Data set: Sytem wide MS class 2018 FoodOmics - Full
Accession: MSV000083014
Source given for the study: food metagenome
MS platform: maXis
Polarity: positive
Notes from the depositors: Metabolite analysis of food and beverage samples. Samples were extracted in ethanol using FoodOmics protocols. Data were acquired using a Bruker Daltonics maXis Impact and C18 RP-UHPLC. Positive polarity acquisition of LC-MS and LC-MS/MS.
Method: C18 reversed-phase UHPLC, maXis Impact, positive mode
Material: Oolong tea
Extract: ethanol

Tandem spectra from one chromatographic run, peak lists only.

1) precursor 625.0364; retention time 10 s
+ ≤ 10 %:
558.016, 477.990, 475.994, 393.970
++ 10–30 %:
623.031, 540.005
+++ > 30 %:
622.029

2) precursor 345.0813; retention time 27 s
+ ≤ 10 %:
171.031, 127.041
++ 10–30 %:
154.020, 181.072
+++ > 30 %:
153.017

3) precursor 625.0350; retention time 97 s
+ ≤ 10 %:
558.014, 477.990, 475.991, 455.986, 393.971
++ 10–30 %:
623.031, 540.005
+++ > 30 %:
622.029

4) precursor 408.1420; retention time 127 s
+ ≤ 10 %:
269.056
++ 10–30 %:
166.045, 204.062, 195.087, 144.037, 175.050, 153.042, 223.066, 287.065, 194.079
+++ > 30 %:
241.077, 232.072, 320.106, 217.069

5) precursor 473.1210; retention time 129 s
+ ≤ 10 %:
298.050, 102.969, 317.067, 251.047, 232.069, 320.107
++ 10–30 %:
195.087, 279.039, 316.059
+++ > 30 %:
315.061, 297.049, 84.960

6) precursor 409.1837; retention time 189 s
+++ > 30 %:
409.183

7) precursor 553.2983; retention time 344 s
+ ≤ 10 %:
227.129, 551.319, 511.342, 127.112, 371.239
++ 10–30 %:
551.280, 201.148
+++ > 30 %:
553.298

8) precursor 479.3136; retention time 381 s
+ ≤ 10 %:
477.323, 270.122, 477.293
+++ > 30 %:
479.313

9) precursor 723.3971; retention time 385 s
+ ≤ 10 %:
429.178, 705.374, 535.304, 721.364, 184.074, 289.184
+++ > 30 %:
723.393

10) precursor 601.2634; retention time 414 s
+ ≤ 10 %:
538.357, 599.374, 270.983, 289.182
++ 10–30 %:
598.378
+++ > 30 %:
601.264

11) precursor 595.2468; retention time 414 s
++ 10–30 %:
593.352, 264.964, 538.360, 300.978, 282.982, 419.328
+++ > 30 %:
537.359, 595.251, 477.339

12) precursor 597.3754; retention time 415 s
+ ≤ 10 %:
595.365, 477.334, 595.267, 478.336
++ 10–30 %:
537.353, 538.356
+++ > 30 %:
597.376

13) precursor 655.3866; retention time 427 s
+ ≤ 10 %:
652.388
++ 10–30 %:
653.405, 595.364
+++ > 30 %:
655.382

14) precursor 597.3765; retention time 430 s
+ ≤ 10 %:
477.332, 539.362, 478.337, 507.354, 135.115, 329.172
++ 10–30 %:
538.358
+++ > 30 %:
597.376, 537.356

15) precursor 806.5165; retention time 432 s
+ ≤ 10 %:
579.391, 803.454, 335.262, 545.384, 184.076, 580.391, 509.319
+++ > 30 %:
806.516

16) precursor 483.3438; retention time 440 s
+++ > 30 %:
483.345

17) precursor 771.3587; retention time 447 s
+ ≤ 10 %:
584.256, 609.454, 270.988, 516.125, 184.071, 769.392
++ 10–30 %:
515.118, 583.253
+++ > 30 %:
771.358

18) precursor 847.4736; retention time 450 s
+ ≤ 10 %:
365.232, 184.075, 591.226, 273.185, 366.239, 603.467, 349.245, 314.277, 604.460, 263.195, 291.197
++ 10–30 %:
845.502, 313.273
+++ > 30 %:
847.466

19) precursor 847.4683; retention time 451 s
+ ≤ 10 %:
184.072, 365.234, 273.187, 591.232, 603.455, 291.196, 659.366, 535.296, 289.177, 844.494, 592.233
++ 10–30 %:
845.499, 313.276
+++ > 30 %:
847.465

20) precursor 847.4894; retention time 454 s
+ ≤ 10 %:
535.286, 551.282, 275.203, 363.216, 366.230, 245.188
++ 10–30 %:
365.232, 847.499, 184.072, 291.194, 603.460, 273.186
+++ > 30 %:
845.502, 313.272

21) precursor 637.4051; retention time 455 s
+ ≤ 10 %:
185.080, 538.361
++ 10–30 %:
537.361
+++ > 30 %:
637.408, 184.074

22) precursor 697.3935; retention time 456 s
+ ≤ 10 %:
637.371, 695.414, 595.363, 638.377
+++ > 30 %:
697.393

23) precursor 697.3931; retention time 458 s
+ ≤ 10 %:
637.377, 694.412, 184.073
++ 10–30 %:
635.392, 636.392
+++ > 30 %:
697.396, 695.411

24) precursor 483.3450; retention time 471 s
+ ≤ 10 %:
481.367, 231.168, 229.156, 275.161, 481.330
++ 10–30 %:
230.165
+++ > 30 %:
483.344

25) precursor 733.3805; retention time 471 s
+ ≤ 10 %:
269.138, 579.282, 731.434, 509.374, 195.096, 495.149, 184.075, 549.379, 730.476, 251.127
++ 10–30 %:
733.380, 353.266
+++ > 30 %:
507.365, 508.369

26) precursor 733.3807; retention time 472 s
+ ≤ 10 %:
269.138, 353.264, 509.368, 508.426, 731.422, 195.096, 313.280, 579.274, 163.110
++ 10–30 %:
508.369, 733.379
+++ > 30 %:
507.365

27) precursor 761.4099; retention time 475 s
+ ≤ 10 %:
537.379, 279.156, 533.398, 353.266, 519.389, 184.075
++ 10–30 %:
535.396, 579.281, 536.396, 744.403
+++ > 30 %:
517.384, 518.389, 743.403

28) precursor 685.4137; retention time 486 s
+ ≤ 10 %:
497.313, 430.178, 683.435
++ 10–30 %:
429.177
+++ > 30 %:
685.412

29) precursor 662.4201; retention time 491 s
+ ≤ 10 %:
277.153, 534.322
++ 10–30 %:
590.371, 476.276, 548.331, 462.261, 222.111
+++ > 30 %:
662.421, 589.358

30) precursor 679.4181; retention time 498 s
+ ≤ 10 %:
677.435, 519.353, 676.450
++ 10–30 %:
619.395, 620.407
+++ > 30 %:
679.417, 184.075

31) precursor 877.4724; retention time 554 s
+ ≤ 10 %:
621.236, 583.258, 875.459, 584.253
+++ > 30 %:
877.473

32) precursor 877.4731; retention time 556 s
+ ≤ 10 %:
583.257, 621.231, 283.019
+++ > 30 %:
877.473

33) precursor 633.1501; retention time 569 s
+++ > 30 %:
633.151

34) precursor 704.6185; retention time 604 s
+ ≤ 10 %:
704.521
+++ > 30 %:
704.617

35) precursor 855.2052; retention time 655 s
+ ≤ 10 %:
317.878
+++ > 30 %:
855.208

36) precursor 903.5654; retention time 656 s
++ 10–30 %:
565.250, 538.257, 537.248, 886.555, 566.250, 885.549, 503.243, 607.247, 504.249, 539.262, 581.281
+++ > 30 %:
903.569, 625.264, 626.270

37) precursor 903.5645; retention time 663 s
++ 10–30 %:
885.557, 537.250, 607.255, 566.249, 886.560, 503.244, 624.260, 581.272, 539.259
+++ > 30 %:
903.566, 625.265, 538.256, 626.268, 565.245

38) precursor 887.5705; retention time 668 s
+ ≤ 10 %:
870.560, 611.272, 559.234, 532.241
++ 10–30 %:
608.262, 610.272, 869.557, 531.236, 549.251, 593.265
+++ > 30 %:
591.259, 592.264, 609.272, 887.564

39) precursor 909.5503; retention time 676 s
+ ≤ 10 %:
633.259, 538.224, 582.216, 539.231
++ 10–30 %:
537.226, 613.239, 555.238, 581.218, 614.248, 587.264, 556.242
+++ > 30 %:
631.253, 909.548, 632.256

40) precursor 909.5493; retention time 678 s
+ ≤ 10 %:
587.264, 556.239, 582.221, 633.257, 538.231, 588.264, 614.244
++ 10–30 %:
537.224, 555.239, 581.211, 613.244
+++ > 30 %:
631.253, 909.548, 632.254

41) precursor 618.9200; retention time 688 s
++ 10–30 %:
393.969, 195.970, 541.007, 616.585, 615.579
+++ > 30 %:
540.007, 477.991, 558.011, 226.953, 455.993, 475.992

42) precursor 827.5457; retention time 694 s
+ ≤ 10 %:
551.259, 317.875, 216.919, 226.954, 706.628, 799.546
++ 10–30 %:
548.240, 521.254
+++ > 30 %:
549.248, 827.546, 550.252

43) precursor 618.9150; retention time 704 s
++ 10–30 %:
615.575, 475.992, 331.953, 455.980, 295.898, 616.576, 158.965, 87.977
+++ > 30 %:
540.007, 477.992, 558.018

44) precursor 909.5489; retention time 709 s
+ ≤ 10 %:
582.219, 555.244, 633.261, 599.232, 614.246, 537.226, 613.243, 587.259, 680.761
++ 10–30 %:
581.216
+++ > 30 %:
631.253, 909.549, 632.256

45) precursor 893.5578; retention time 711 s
+ ≤ 10 %:
616.266, 541.251, 889.570, 610.276, 890.579, 611.272, 614.258
++ 10–30 %:
615.258
+++ > 30 %:
539.242, 540.246, 893.556

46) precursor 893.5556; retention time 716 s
+ ≤ 10 %:
541.244, 583.232, 617.264, 614.249, 538.234
++ 10–30 %:
615.258, 616.261
+++ > 30 %:
539.242, 540.246, 893.557

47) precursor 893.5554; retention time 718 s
+ ≤ 10 %:
541.248, 614.251, 583.228, 584.231
++ 10–30 %:
615.258, 616.263
+++ > 30 %:
539.242, 540.245, 893.554

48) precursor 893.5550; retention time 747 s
+ ≤ 10 %:
541.249, 617.260, 570.263
++ 10–30 %:
616.265, 583.232
+++ > 30 %:
539.242, 893.558, 540.246, 615.255

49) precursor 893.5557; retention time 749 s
+ ≤ 10 %:
541.247, 583.233, 538.231, 617.272, 584.232, 614.242, 570.259
++ 10–30 %:
616.265
+++ > 30 %:
539.241, 893.558, 615.258, 540.245

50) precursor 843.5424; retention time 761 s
+ ≤ 10 %:
504.242, 567.245, 522.251, 541.933, 295.903, 565.157, 317.872
++ 10–30 %:
843.542, 521.253
+++ > 30 %:
565.244, 503.245, 566.248

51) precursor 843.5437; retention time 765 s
+ ≤ 10 %:
567.249, 521.256, 505.249, 522.259, 564.245, 491.197, 408.951, 840.895, 226.952
++ 10–30 %:
843.540, 504.247
+++ > 30 %:
565.244, 503.244, 566.248

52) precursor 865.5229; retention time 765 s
+ ≤ 10 %:
605.237, 711.562
++ 10–30 %:
865.519, 589.235
+++ > 30 %:
587.226, 588.232

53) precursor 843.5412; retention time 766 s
+ ≤ 10 %:
521.256, 567.251, 505.251, 522.261, 491.210, 501.226
++ 10–30 %:
843.543, 504.249
+++ > 30 %:
565.245, 503.245, 566.246

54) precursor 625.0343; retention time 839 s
+ ≤ 10 %:
477.988, 558.015, 475.993, 393.969
++ 10–30 %:
623.032, 540.005
+++ > 30 %:
622.029
